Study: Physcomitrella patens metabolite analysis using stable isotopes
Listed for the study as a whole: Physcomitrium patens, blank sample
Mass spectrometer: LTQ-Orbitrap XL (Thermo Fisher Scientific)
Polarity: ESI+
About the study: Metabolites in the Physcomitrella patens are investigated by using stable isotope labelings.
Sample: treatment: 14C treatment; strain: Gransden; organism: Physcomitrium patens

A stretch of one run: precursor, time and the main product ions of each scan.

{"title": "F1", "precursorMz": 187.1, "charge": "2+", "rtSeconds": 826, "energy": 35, "ms2": {"58.0": 348,"59.0": 354,"60.1": 173,"86.1": 179,"107.0": 999,"108.0": 283,"126.1": 406,"141.1": 277,"155.4": 293,"170.0": 466,"171.1": 252,"210.2": 650,"211.2": 174,"217.2": 186,"232.2": 440,"233.2": 174,"302.2": 586,"303.2": 237,"304.3": 192,"316.2": 228,"317.3": 383,"318.2": 192}}

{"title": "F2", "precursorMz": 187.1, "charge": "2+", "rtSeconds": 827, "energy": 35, "ms2": {"58.0": 284,"59.1": 316,"60.1": 160,"107.1": 999,"108.0": 214,"126.1": 454,"142.2": 116,"170.1": 350,"171.2": 103,"179.5": 123,"210.2": 672,"211.3": 247,"217.2": 159,"218.2": 158,"232.2": 410,"233.2": 188,"302.3": 632,"303.3": 242,"304.2": 171,"316.3": 354,"317.2": 331,"318.2": 192}}

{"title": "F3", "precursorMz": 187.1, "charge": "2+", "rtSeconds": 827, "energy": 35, "ms2": {"58.1": 320,"59.0": 403,"60.1": 236,"86.1": 372,"107.1": 999,"108.1": 651,"126.2": 391,"171.1": 490,"180.0": 225,"210.2": 404,"211.2": 751,"212.2": 211,"218.2": 202,"232.2": 197,"233.2": 363,"302.4": 247,"303.3": 636,"304.2": 328,"305.3": 267,"317.3": 380,"318.3": 442,"319.2": 195}}

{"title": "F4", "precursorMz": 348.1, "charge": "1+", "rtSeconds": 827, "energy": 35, "ms2": {"123.1": 136,"151.1": 204,"169.0": 999,"180.0": 107,"186.0": 87,"235.0": 26,"288.3": 22,"329.6": 26,"330.4": 147}}

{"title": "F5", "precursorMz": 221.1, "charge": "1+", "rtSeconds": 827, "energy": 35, "ms2": {"148.2": 25,"175.1": 400,"203.1": 999,"204.1": 30}}

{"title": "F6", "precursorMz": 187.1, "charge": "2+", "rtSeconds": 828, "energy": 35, "ms2": {"58.0": 291,"59.0": 338,"60.0": 227,"86.1": 326,"107.1": 999,"108.1": 247,"126.2": 397,"141.1": 370,"142.1": 213,"155.4": 351,"170.1": 483,"171.1": 251,"179.0": 176,"210.1": 642,"211.2": 247,"217.1": 187,"232.2": 383,"233.3": 179,"302.2": 647,"303.3": 311,"316.2": 285,"317.2": 354}}

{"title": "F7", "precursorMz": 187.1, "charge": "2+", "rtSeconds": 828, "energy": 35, "ms2": {"58.1": 316,"59.0": 299,"60.1": 144,"107.1": 999,"108.1": 217,"126.2": 345,"142.1": 153,"156.0": 104,"158.7": 110,"170.1": 449,"179.4": 167,"210.2": 730,"211.2": 273,"217.2": 221,"232.1": 412,"233.2": 155,"302.2": 577,"303.2": 282,"304.3": 228,"316.3": 321,"317.2": 320,"318.2": 217}}

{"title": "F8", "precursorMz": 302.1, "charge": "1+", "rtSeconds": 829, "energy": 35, "ms2": {"114.2": 22,"122.0": 999,"136.1": 33,"181.0": 128,"204.1": 84,"217.1": 24,"284.2": 24}}

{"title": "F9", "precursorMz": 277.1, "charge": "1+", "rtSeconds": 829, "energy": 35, "ms2": {"99.0": 38,"117.1": 132,"149.2": 50,"150.0": 27,"167.0": 56,"201.1": 68,"204.8": 182,"206.9": 28,"215.2": 60,"219.3": 33,"233.0": 380,"233.7": 31,"234.3": 73,"235.2": 43,"237.9": 39,"243.2": 43,"247.4": 24,"251.2": 98,"261.0": 999,"262.1": 82,"270.0": 63,"270.8": 77}}

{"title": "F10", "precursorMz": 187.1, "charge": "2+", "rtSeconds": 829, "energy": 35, "ms2": {"58.0": 353,"59.2": 461,"60.0": 254,"86.1": 999,"107.1": 989,"108.0": 595,"126.1": 388,"127.1": 235,"171.1": 641,"179.9": 259,"210.2": 489,"211.2": 694,"212.3": 231,"218.2": 220,"232.3": 311,"233.2": 410,"302.2": 213,"303.2": 756,"304.2": 377,"317.3": 388,"318.2": 527,"319.3": 264}}

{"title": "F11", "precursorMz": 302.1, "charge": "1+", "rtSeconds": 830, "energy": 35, "ms2": {"122.0": 999,"123.0": 133,"181.0": 130,"204.1": 25,"284.0": 21}}

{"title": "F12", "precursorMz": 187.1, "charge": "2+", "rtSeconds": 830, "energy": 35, "ms2": {"58.0": 273,"59.1": 307,"60.0": 183,"107.0": 999,"108.0": 125,"126.1": 375,"142.0": 230,"155.6": 212,"156.3": 168,"170.0": 657,"178.9": 259,"210.2": 778,"211.2": 160,"217.2": 165,"218.3": 119,"232.2": 448,"288.3": 122,"302.2": 555,"303.2": 200,"316.1": 383,"317.2": 362,"318.3": 153}}

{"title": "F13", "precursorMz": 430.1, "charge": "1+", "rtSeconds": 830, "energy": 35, "ms2": {"136.0": 89,"137.1": 39,"147.0": 58,"148.1": 39,"165.0": 228,"166.1": 169,"182.1": 999,"183.1": 513,"224.2": 97,"225.2": 95,"267.1": 47,"268.2": 93,"269.3": 56,"273.1": 55,"345.2": 96,"351.2": 66,"369.1": 117,"385.2": 201,"387.2": 60,"395.1": 258,"412.2": 82,"413.1": 542}}

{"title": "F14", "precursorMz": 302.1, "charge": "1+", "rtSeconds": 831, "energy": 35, "ms2": {"114.1": 46,"115.3": 21,"122.1": 761,"123.0": 999,"136.0": 40,"181.1": 123,"182.2": 85,"203.2": 29,"204.2": 97,"205.1": 54,"217.1": 24,"285.1": 123,"286.1": 40}}

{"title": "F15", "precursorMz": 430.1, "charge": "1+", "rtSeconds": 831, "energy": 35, "ms2": {"136.0": 88,"147.1": 59,"165.1": 251,"166.1": 36,"178.1": 25,"182.1": 999,"224.1": 121,"267.2": 181,"268.1": 171,"272.1": 47,"344.2": 90,"350.1": 55,"366.2": 23,"368.2": 67,"376.1": 23,"384.2": 169,"386.3": 61,"394.1": 213,"412.1": 484}}

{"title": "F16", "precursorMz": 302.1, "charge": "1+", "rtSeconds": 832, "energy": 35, "ms2": {"122.0": 999,"123.1": 130,"181.0": 125}}

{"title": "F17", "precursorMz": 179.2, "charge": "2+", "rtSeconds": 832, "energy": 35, "ms2": {"149.8": 93,"170.8": 999,"241.2": 21,"269.1": 103,"270.3": 28,"286.3": 76}}

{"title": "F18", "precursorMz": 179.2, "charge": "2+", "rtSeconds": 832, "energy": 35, "ms2": {"149.9": 94,"170.9": 999,"171.7": 106,"269.2": 82,"270.2": 52,"286.3": 72,"287.3": 53}}

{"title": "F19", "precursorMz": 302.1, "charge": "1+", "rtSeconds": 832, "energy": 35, "ms2": {"114.1": 22,"122.0": 714,"123.0": 999,"136.1": 20,"181.0": 123,"182.1": 87,"203.0": 47,"204.1": 61,"205.3": 26,"285.2": 57}}

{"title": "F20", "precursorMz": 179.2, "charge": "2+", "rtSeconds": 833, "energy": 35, "ms2": {"150.3": 82,"171.4": 999,"172.2": 64,"269.4": 22,"270.2": 60,"271.3": 39,"286.3": 20,"287.3": 59,"288.3": 26}}

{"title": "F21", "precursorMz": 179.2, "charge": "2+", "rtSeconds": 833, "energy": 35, "ms2": {"55.1": 23,"149.9": 117,"150.7": 26,"170.9": 999,"171.7": 307,"269.2": 110,"270.2": 77,"271.2": 29,"286.2": 85,"287.2": 64,"288.3": 30}}

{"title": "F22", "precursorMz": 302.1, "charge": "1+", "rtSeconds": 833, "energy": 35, "ms2": {"105.0": 21,"122.0": 999,"181.0": 122}}

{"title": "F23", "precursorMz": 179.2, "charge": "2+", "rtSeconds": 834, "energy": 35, "ms2": {"149.8": 88,"170.9": 999,"171.7": 111,"269.1": 85,"270.2": 53,"286.3": 62,"287.3": 38}}

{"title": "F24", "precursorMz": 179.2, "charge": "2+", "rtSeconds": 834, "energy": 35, "ms2": {"150.2": 91,"171.4": 999,"172.2": 83,"270.2": 79,"271.2": 36,"287.3": 61,"288.3": 35}}

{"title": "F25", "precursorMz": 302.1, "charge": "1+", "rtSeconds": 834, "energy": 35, "ms2": {"114.1": 48,"122.0": 681,"123.1": 999,"181.1": 110,"182.1": 99,"203.1": 119,"204.2": 39,"205.1": 36,"257.1": 31,"285.1": 97,"286.2": 31}}

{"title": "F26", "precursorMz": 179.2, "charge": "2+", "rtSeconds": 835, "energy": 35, "ms2": {"55.0": 22,"149.8": 127,"150.7": 24,"170.9": 999,"171.7": 329,"269.2": 102,"270.2": 76,"271.2": 31,"286.2": 75,"287.2": 58,"288.4": 30}}

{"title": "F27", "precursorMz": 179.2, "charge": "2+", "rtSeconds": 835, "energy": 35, "ms2": {"149.9": 88,"170.9": 999,"171.7": 108,"269.1": 85,"270.2": 47,"286.2": 71,"287.3": 40}}

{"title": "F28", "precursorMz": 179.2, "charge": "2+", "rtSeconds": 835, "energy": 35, "ms2": {"150.1": 64,"150.8": 29,"171.4": 999,"172.2": 108,"269.3": 25,"270.2": 69,"271.2": 37,"287.3": 67,"288.3": 37}}

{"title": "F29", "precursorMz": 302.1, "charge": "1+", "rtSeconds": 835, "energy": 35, "ms2": {"122.0": 999,"181.1": 120,"284.1": 22}}

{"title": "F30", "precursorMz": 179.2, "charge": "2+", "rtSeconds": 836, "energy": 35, "ms2": {"150.5": 73,"151.2": 31,"171.9": 999,"172.7": 72,"270.2": 26,"271.2": 76,"272.2": 34,"287.3": 25,"288.3": 61,"289.3": 28}}

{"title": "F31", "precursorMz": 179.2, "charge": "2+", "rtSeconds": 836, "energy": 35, "ms2": {"55.1": 26,"72.1": 20,"149.9": 128,"150.7": 29,"170.9": 999,"171.7": 357,"241.2": 20,"269.2": 97,"270.2": 76,"271.2": 32,"286.3": 87,"287.4": 57,"288.3": 23}}

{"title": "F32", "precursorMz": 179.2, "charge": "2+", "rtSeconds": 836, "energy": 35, "ms2": {"149.9": 102,"170.9": 999,"171.7": 103,"269.1": 95,"270.2": 46,"286.3": 72,"287.3": 48}}

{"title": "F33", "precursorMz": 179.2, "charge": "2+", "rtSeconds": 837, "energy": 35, "ms2": {"150.0": 61,"150.8": 39,"171.4": 999,"172.2": 114,"269.2": 25,"270.2": 72,"271.2": 38,"287.3": 59,"288.3": 36}}

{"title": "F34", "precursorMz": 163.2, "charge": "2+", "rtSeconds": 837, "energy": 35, "ms2": {"58.0": 537,"59.0": 999,"60.0": 390,"61.0": 45,"72.1": 22,"133.8": 62,"167.7": 21,"182.2": 95,"183.2": 36,"210.3": 79,"211.3": 105,"212.3": 22,"224.2": 729,"225.2": 384,"226.3": 111,"252.2": 951,"253.2": 532,"254.3": 305,"266.2": 283,"267.3": 359,"268.2": 200,"269.3": 27}}

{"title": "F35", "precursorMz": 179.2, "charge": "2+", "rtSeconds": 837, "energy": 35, "ms2": {"150.5": 73,"151.2": 24,"171.9": 999,"172.7": 94,"270.2": 25,"271.2": 65,"272.2": 33,"287.3": 21,"288.3": 66,"289.3": 32}}

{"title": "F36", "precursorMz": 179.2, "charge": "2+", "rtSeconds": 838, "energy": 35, "ms2": {"149.9": 128,"150.6": 28,"170.9": 999,"171.8": 372,"173.2": 24,"241.2": 26,"269.1": 109,"270.2": 71,"271.2": 35,"286.3": 83,"287.2": 74,"288.3": 36}}

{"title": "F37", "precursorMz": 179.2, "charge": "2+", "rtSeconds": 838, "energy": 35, "ms2": {"149.8": 97,"170.9": 999,"171.7": 139,"269.1": 83,"270.2": 53,"286.2": 69,"287.3": 42}}

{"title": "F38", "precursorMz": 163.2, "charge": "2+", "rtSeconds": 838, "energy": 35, "ms2": {"58.0": 569,"59.0": 999,"60.0": 371,"61.1": 28,"112.4": 45,"133.6": 88,"134.3": 27,"182.3": 99,"183.2": 40,"210.1": 50,"211.3": 74,"212.2": 23,"224.2": 732,"225.3": 371,"226.3": 130,"252.2": 958,"253.2": 618,"254.2": 255,"266.2": 405,"267.3": 385,"268.3": 211,"269.1": 49}}

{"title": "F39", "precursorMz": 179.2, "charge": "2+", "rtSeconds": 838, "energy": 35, "ms2": {"150.3": 96,"171.4": 999,"172.2": 85,"269.2": 27,"270.2": 77,"271.2": 39,"287.3": 65,"288.3": 30}}

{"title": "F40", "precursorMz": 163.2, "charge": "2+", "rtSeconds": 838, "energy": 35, "ms2": {"58.0": 541,"59.0": 999,"60.0": 508,"61.0": 135,"134.3": 110,"182.5": 55,"183.2": 88,"211.3": 36,"212.3": 78,"224.2": 222,"225.2": 699,"226.3": 387,"227.3": 88,"252.3": 256,"253.2": 984,"254.3": 514,"255.2": 186,"266.2": 52,"267.2": 403,"268.2": 324,"269.3": 239,"270.2": 67}}

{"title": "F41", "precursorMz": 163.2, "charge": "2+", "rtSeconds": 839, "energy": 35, "ms2": {"58.1": 533,"59.0": 999,"60.0": 375,"61.1": 88,"72.1": 46,"182.3": 87,"210.5": 48,"211.3": 40,"212.2": 47,"224.2": 697,"225.2": 381,"226.2": 200,"227.3": 109,"252.2": 926,"253.2": 542,"254.3": 357,"255.3": 153,"266.3": 223,"267.2": 272,"268.3": 167,"269.2": 110,"270.4": 61}}

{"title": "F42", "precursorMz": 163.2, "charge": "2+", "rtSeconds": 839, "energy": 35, "ms2": {"58.0": 478,"59.0": 999,"60.0": 498,"61.1": 86,"134.3": 84,"182.3": 43,"183.3": 43,"211.2": 70,"212.2": 59,"224.3": 364,"225.2": 600,"226.2": 291,"227.3": 78,"252.3": 288,"253.2": 838,"254.3": 599,"255.3": 167,"266.2": 68,"267.2": 406,"268.2": 371,"269.2": 163,"270.3": 71}}

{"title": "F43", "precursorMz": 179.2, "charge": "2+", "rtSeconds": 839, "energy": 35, "ms2": {"149.6": 70,"150.3": 23,"170.8": 999,"241.2": 20,"269.2": 101,"270.3": 35,"286.2": 96,"287.3": 31}}

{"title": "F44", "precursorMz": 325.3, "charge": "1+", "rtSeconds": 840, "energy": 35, "ms2": {"210.2": 328,"238.3": 84,"266.2": 999}}

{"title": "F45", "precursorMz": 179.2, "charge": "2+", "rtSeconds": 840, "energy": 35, "ms2": {"149.9": 102,"170.9": 999,"171.7": 139,"269.2": 102,"270.2": 52,"286.3": 65,"287.3": 41}}

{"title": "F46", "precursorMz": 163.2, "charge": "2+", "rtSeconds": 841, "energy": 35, "ms2": {"58.0": 608,"59.1": 999,"60.0": 420,"61.1": 72,"182.2": 68,"183.4": 70,"210.2": 68,"211.2": 34,"224.2": 567,"225.3": 467,"226.2": 191,"227.3": 63,"252.3": 747,"253.3": 454,"254.2": 274,"255.4": 196,"256.4": 56,"266.3": 345,"267.3": 244,"268.2": 156,"269.2": 89,"270.3": 42}}

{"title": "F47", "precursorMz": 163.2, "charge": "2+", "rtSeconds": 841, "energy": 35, "ms2": {"58.0": 594,"59.0": 999,"60.0": 611,"61.1": 104,"134.6": 118,"183.4": 49,"210.2": 39,"211.3": 109,"212.2": 63,"224.2": 336,"225.2": 833,"226.2": 384,"227.2": 64,"252.4": 355,"253.3": 929,"254.3": 575,"255.2": 221,"266.2": 83,"267.3": 367,"268.2": 281,"269.3": 267,"270.3": 48}}

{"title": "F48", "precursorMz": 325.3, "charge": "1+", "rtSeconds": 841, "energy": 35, "ms2": {"210.2": 318,"238.3": 95,"266.2": 999}}

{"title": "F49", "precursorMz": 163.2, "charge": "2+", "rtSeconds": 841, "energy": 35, "ms2": {"58.0": 433,"59.0": 999,"60.0": 679,"61.1": 207,"134.9": 121,"183.2": 50,"184.3": 89,"213.2": 65,"224.1": 122,"225.2": 483,"226.2": 768,"227.2": 167,"252.6": 66,"253.3": 502,"254.3": 952,"255.2": 491,"256.3": 127,"267.6": 152,"268.3": 363,"269.3": 390,"270.4": 259,"271.3": 82}}

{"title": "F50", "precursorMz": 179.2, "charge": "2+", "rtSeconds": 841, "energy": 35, "ms2": {"149.8": 88,"170.8": 999,"241.3": 28,"269.2": 102,"270.2": 41,"286.3": 87,"287.4": 32}}

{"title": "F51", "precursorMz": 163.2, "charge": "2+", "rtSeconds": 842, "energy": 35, "ms2": {"58.0": 533,"59.0": 999,"60.0": 512,"61.1": 56,"133.6": 46,"134.3": 58,"182.1": 96,"211.2": 74,"224.2": 683,"225.2": 322,"226.2": 151,"227.3": 74,"252.2": 897,"253.2": 465,"254.2": 331,"255.3": 200,"256.4": 44,"266.2": 270,"267.2": 230,"268.2": 189,"269.3": 127,"270.3": 63}}

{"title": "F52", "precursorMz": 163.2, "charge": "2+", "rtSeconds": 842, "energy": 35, "ms2": {"58.1": 432,"59.0": 756,"60.1": 508,"61.1": 76,"134.4": 46,"183.2": 76,"184.3": 40,"211.1": 83,"212.3": 65,"224.3": 264,"225.2": 486,"226.3": 212,"227.3": 54,"252.2": 168,"253.2": 999,"254.3": 477,"255.2": 165,"266.3": 103,"267.3": 332,"268.3": 296,"269.3": 132,"270.3": 64}}

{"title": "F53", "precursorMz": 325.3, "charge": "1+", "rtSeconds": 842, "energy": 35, "ms2": {"210.2": 302,"238.4": 88,"266.2": 999}}

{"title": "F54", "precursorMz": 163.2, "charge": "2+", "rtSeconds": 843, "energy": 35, "ms2": {"58.0": 558,"59.0": 999,"60.1": 625,"61.2": 132,"135.2": 54,"184.3": 84,"212.3": 60,"224.3": 105,"225.2": 452,"226.2": 735,"227.3": 256,"228.3": 72,"252.6": 104,"253.4": 539,"254.2": 906,"255.2": 668,"256.3": 139,"267.3": 94,"268.3": 529,"269.2": 437,"270.2": 160,"271.2": 76}}

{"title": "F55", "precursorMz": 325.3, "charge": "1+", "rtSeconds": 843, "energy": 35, "ms2": {"210.2": 232,"211.2": 235,"238.3": 49,"239.3": 77,"266.3": 438,"267.2": 999}}

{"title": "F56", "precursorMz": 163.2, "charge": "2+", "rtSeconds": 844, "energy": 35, "ms2": {"58.0": 548,"59.0": 999,"60.1": 448,"61.1": 99,"133.8": 95,"182.2": 166,"184.3": 44,"211.2": 66,"212.2": 53,"224.2": 632,"225.2": 425,"226.2": 190,"227.3": 84,"252.2": 940,"253.2": 549,"254.3": 300,"255.3": 195,"266.3": 397,"267.2": 241,"268.2": 166,"269.3": 133,"270.3": 60}}

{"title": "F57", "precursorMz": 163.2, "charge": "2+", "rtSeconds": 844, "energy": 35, "ms2": {"58.1": 484,"59.0": 964,"60.0": 616,"61.1": 121,"134.1": 75,"182.3": 70,"183.3": 41,"210.1": 53,"211.4": 44,"212.4": 51,"224.3": 366,"225.2": 754,"226.2": 311,"227.3": 48,"252.2": 320,"253.2": 999,"254.3": 577,"255.3": 190,"266.2": 83,"267.3": 422,"268.2": 315,"269.2": 196}}

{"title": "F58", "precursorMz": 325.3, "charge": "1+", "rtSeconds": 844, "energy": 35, "ms2": {"210.2": 308,"238.3": 84,"266.2": 999}}

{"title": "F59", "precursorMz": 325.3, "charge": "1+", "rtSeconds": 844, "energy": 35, "ms2": {"210.2": 189,"211.2": 239,"238.3": 32,"239.3": 83,"266.2": 321,"267.3": 999}}

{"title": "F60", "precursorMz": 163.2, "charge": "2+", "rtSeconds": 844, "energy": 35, "ms2": {"58.0": 500,"59.1": 999,"60.1": 605,"61.0": 138,"134.6": 82,"183.3": 53,"184.3": 57,"212.3": 45,"213.2": 61,"224.3": 122,"225.2": 452,"226.3": 559,"227.2": 242,"252.3": 44,"253.3": 469,"254.3": 939,"255.3": 529,"256.3": 119,"267.3": 133,"268.2": 454,"269.2": 340,"270.3": 160}}
